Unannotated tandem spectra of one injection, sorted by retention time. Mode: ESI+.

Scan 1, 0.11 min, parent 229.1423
211.147  100; 147.041  34; 129.075  30; 193.139  12; 111.131  6; 83.104  5; 141.076  5; 187.181  3; 197.167  3; 101.081  3

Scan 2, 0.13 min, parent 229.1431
211.143  100; 147.054  38; 129.038  33; 193.092  12; 111.093  6; 141.161  5; 196.994  4; 83.120  4; 101.113  2

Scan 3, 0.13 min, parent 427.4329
340.188  100; 396.183  96; 271.245  7; 381.364  4

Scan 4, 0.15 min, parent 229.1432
211.112  100; 147.042  36; 129.087  32; 193.102  11; 111.115  6; 197.015  4; 83.097  4; 101.102  2; 183.093  2

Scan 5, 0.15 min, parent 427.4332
340.117  100; 396.182  86; 413.401  37; 271.170  5; 381.307  3

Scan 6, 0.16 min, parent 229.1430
211.107  100; 147.049  37; 129.075  32; 193.110  11; 197.005  5; 88.067  4; 141.100  4; 101.114  2

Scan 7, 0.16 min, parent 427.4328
339.775  100; 396.002  63; 395.270  57; 413.483  10; 338.879  4

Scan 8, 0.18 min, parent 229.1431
211.154  100; 147.071  37; 129.075  30; 193.108  12; 111.081  6; 88.112  4; 197.056  4; 141.123  4; 211.798  2; 184.999  2; 183.139  2

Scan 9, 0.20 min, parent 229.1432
211.126  100; 147.104  39; 129.099  34; 193.132  13; 111.089  6; 197.046  5; 211.776  4; 141.139  4; 185.011  2

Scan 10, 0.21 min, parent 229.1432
211.137  100; 147.052  41; 129.073  32; 193.137  14; 111.062  7; 88.086  5; 196.982  5; 141.070  5; 183.105  2

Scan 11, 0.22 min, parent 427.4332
339.724  100; 396.004  59; 395.397  45; 413.496  9

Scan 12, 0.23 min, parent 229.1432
211.114  100; 147.054  35; 129.053  30; 193.087  12; 111.041  6; 141.082  4; 88.114  4; 197.001  4; 183.048  2; 101.075  2

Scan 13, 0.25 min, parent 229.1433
211.134  100; 147.089  35; 129.087  33; 193.140  13; 88.119  6; 111.100  6; 197.001  5; 141.168  5; 83.111  4; 101.107  3; 183.042  2; 185.050  2; 201.032  2

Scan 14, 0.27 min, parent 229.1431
211.098  100; 147.070  39; 129.048  34; 193.111  12; 111.091  6; 197.033  5; 88.102  5; 141.157  5; 185.079  3; 101.128  2; 183.100  2; 201.004  2

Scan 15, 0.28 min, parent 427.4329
339.710  100; 395.363  84; 396.047  36; 413.477  9; 357.416  8; 338.786  4

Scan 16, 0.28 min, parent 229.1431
211.123  100; 147.082  40; 129.077  33; 193.106  12; 111.080  7; 141.051  5; 197.002  4; 185.068  3; 101.094  3; 201.114  2

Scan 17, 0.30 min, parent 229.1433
211.148  100; 147.062  40; 129.083  31; 193.130  12; 111.107  6; 197.025  5; 88.122  5; 83.120  4; 141.104  4

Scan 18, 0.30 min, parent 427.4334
340.119  100; 396.117  98; 413.444  36; 271.182  5; 381.300  4

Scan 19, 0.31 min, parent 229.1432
211.120  100; 147.048  39; 129.060  29; 193.101  12; 111.067  6; 197.028  5; 88.109  4; 141.094  4; 101.104  2; 185.069  2; 183.029  2

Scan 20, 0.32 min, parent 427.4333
339.768  100; 395.400  87; 396.117  31; 413.390  10; 338.771  3

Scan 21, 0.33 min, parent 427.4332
395.744  100; 340.035  49; 394.808  16; 413.418  10

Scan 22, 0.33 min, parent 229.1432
211.144  100; 147.062  35; 129.075  31; 193.090  11; 197.025  5; 141.046  4; 83.116  4; 101.141  3

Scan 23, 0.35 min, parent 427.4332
339.704  100; 395.979  56; 395.375  52; 413.419  9

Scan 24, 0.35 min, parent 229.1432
211.117  100; 147.051  37; 129.049  30; 193.109  12; 111.067  6; 88.091  5; 196.999  5; 83.104  4; 101.128  3; 183.044  2

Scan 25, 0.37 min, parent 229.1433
211.093  100; 147.066  41; 129.065  33; 193.112  13; 83.089  4; 196.957  4; 141.114  3; 101.104  2; 185.078  2

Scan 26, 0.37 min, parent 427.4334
396.001  100; 339.982  94; 395.388  81; 339.355  81; 413.421  20; 357.436  18; 271.171  2

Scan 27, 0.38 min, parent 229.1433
211.139  100; 147.054  40; 129.073  31; 193.099  11; 111.093  6; 197.004  5; 83.090  5; 88.108  4; 141.070  4; 185.024  2; 101.120  2; 183.028  2

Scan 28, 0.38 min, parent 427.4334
395.461  100; 396.107  32; 340.182  30; 413.427  12

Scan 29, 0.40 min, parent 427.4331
339.745  100; 396.186  27; 413.481  11

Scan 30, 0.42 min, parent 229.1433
211.141  100; 147.095  39; 129.053  32; 193.116  12; 111.084  6; 88.107  4; 197.009  4; 101.137  3

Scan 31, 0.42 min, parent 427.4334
340.045  100; 396.133  67; 413.455  21; 271.259  3

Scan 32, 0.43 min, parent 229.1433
211.124  100; 147.056  42; 129.065  33; 193.116  12; 111.081  6; 88.126  4; 83.103  4; 196.987  4; 141.097  4; 185.078  2; 101.112  2

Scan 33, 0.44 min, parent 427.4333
395.694  100; 340.046  49; 413.408  10

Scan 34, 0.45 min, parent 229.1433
211.101  100; 147.049  42; 129.055  34; 193.107  12; 111.076  6; 197.020  5; 141.109  5; 88.081  4; 211.769  3; 101.129  3

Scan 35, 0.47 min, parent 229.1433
211.105  100; 147.079  38; 129.046  31; 193.082  11; 111.076  6; 88.101  4; 196.990  4; 141.117  4; 101.033  3

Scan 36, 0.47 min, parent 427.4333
395.715  100; 339.779  90; 413.462  9; 338.861  4

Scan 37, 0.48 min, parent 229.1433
211.094  100; 147.076  41; 129.066  33; 193.109  12; 111.075  7; 141.112  5; 88.125  5; 197.150  5; 211.805  3; 185.045  2; 201.010  2

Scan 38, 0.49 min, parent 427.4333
339.738  100; 396.138  35; 413.418  9

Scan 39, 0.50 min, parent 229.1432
211.168  100; 147.102  38; 129.114  31; 193.238  12; 111.122  6; 197.049  4; 211.859  3; 183.055  2; 201.106  2

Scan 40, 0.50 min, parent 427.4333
339.998  100; 339.382  74; 396.185  47; 413.411  18; 271.212  2

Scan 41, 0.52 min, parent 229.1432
211.096  100; 147.061  39; 129.085  34; 193.103  12; 111.073  7; 88.125  5; 197.010  5; 141.111  4; 101.136  3; 183.030  3; 201.087  2

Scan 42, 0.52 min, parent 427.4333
340.194  100; 396.182  89; 413.438  40; 271.257  6; 381.365  4; 414.510  3; 353.653  2; 358.354  2

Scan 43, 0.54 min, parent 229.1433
211.124  100; 147.078  36; 129.066  32; 193.093  12; 111.058  5; 88.087  5; 197.023  4; 141.111  4; 185.011  2; 101.118  2

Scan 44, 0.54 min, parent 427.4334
395.732  100; 339.724  99; 394.798  18; 413.406  11; 338.803  4

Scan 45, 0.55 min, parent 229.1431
211.173  100; 147.060  41; 129.086  31; 193.141  11; 111.092  5; 197.051  5; 141.113  4; 211.790  4; 201.037  3; 185.039  3; 183.130  3

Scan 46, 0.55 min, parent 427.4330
396.007  100; 395.263  91; 340.122  53; 413.455  17; 271.218  3

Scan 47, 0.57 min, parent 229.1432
211.112  100; 147.043  38; 129.093  32; 193.102  10; 111.102  6; 141.177  4; 88.100  4; 197.136  4; 83.119  4; 185.127  2; 183.074  2

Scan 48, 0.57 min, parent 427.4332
395.718  100; 339.740  95; 413.422  10

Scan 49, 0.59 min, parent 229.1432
211.148  100; 147.076  36; 129.037  31; 193.096  11; 111.068  6; 141.172  4; 197.045  4; 101.085  2; 185.157  2

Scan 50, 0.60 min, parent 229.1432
211.108  100; 147.026  39; 129.043  35; 193.089  11; 111.091  5; 83.113  4; 196.968  4; 141.086  4; 101.138  3

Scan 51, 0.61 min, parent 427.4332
395.748  100; 339.735  95; 413.492  8

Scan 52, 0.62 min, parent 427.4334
340.125  100; 396.122  97; 413.403  32; 271.217  6; 381.291  4

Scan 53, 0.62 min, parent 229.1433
211.090  100; 147.048  39; 129.038  33; 193.087  12; 111.076  6; 88.117  5; 141.097  5; 83.102  4; 196.958  4; 101.105  3; 185.144  3; 201.014  2

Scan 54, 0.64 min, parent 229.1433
211.120  100; 147.048  38; 129.059  31; 193.120  10; 111.096  6; 197.043  4; 83.108  4; 141.063  4; 184.887  2; 183.016  2

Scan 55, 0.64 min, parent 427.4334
339.765  100; 396.002  61; 395.258  57; 413.406  11; 338.870  4

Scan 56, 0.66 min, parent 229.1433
211.141  100; 147.049  36; 129.085  31; 193.120  11; 111.078  6; 88.117  5; 83.119  4; 141.120  4; 197.012  4; 185.149  2; 201.069  2

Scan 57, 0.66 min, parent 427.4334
396.124  100; 340.183  83; 413.410  37; 271.217  5; 381.288  3; 414.366  3

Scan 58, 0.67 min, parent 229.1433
211.106  100; 147.074  38; 129.103  30; 193.112  11; 88.098  5; 111.151  5; 141.111  4; 83.106  4; 197.016  4; 211.776  4; 185.080  2; 183.096  2

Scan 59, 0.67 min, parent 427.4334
340.052  100; 396.143  69; 413.413  19; 271.238  3

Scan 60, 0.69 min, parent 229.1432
211.154  100; 147.084  37; 129.082  31; 193.123  12; 111.100  6; 88.108  6; 197.034  5; 141.130  5; 183.027  3; 185.078  2

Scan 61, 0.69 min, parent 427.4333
396.001  100; 395.236  100; 340.132  57; 413.424  21; 271.225  3

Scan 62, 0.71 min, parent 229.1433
211.094  100; 147.037  39; 129.082  33; 193.106  11; 111.096  6; 88.098  5; 197.006  4; 83.109  4; 141.091  4; 211.767  4; 183.043  2

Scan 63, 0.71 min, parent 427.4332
395.709  100; 339.739  96; 413.482  10

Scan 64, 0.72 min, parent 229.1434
211.102  100; 147.041  40; 129.052  32; 193.102  13; 111.098  6; 141.144  5; 196.966  4; 184.887  2; 183.015  2; 101.110  2

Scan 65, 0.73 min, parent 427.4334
339.756  100; 395.482  90; 396.185  28; 413.410  10

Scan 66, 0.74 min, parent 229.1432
211.144  100; 147.100  39; 129.106  30; 193.150  12; 111.111  6; 141.115  5; 197.042  4; 182.986  2; 185.078  2

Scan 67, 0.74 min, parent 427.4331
339.676  100; 396.110  29; 413.385  10; 357.436  10

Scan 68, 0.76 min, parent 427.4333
339.782  100; 396.109  31; 413.472  11; 338.851  4

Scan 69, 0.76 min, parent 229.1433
211.110  100; 147.063  37; 129.087  29; 193.105  12; 111.089  6; 141.071  5; 197.021  4; 185.143  2; 183.032  2

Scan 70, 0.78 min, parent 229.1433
211.130  100; 147.090  39; 129.069  34; 193.119  13; 111.101  7; 88.122  5; 141.091  4; 197.054  4; 83.113  3; 101.113  3; 183.007  3

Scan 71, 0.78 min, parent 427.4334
395.706  100; 339.782  92; 413.393  9; 338.883  4

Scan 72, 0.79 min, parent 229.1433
211.149  100; 147.059  40; 129.067  32; 193.096  12; 111.071  5; 141.103  5; 83.117  4; 196.983  3; 183.124  2

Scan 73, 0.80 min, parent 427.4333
395.735  100; 339.721  95; 413.399  9

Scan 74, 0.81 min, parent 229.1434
211.140  100; 147.097  35; 129.086  34; 193.123  12; 111.088  6; 88.121  5; 141.123  4; 197.034  4; 184.944  2; 183.042  2

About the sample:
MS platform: LTQ Orbitrap Velos (Thermo Scientific)
Preparation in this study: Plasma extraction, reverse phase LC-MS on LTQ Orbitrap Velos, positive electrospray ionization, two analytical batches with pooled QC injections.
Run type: pooled QC
Project: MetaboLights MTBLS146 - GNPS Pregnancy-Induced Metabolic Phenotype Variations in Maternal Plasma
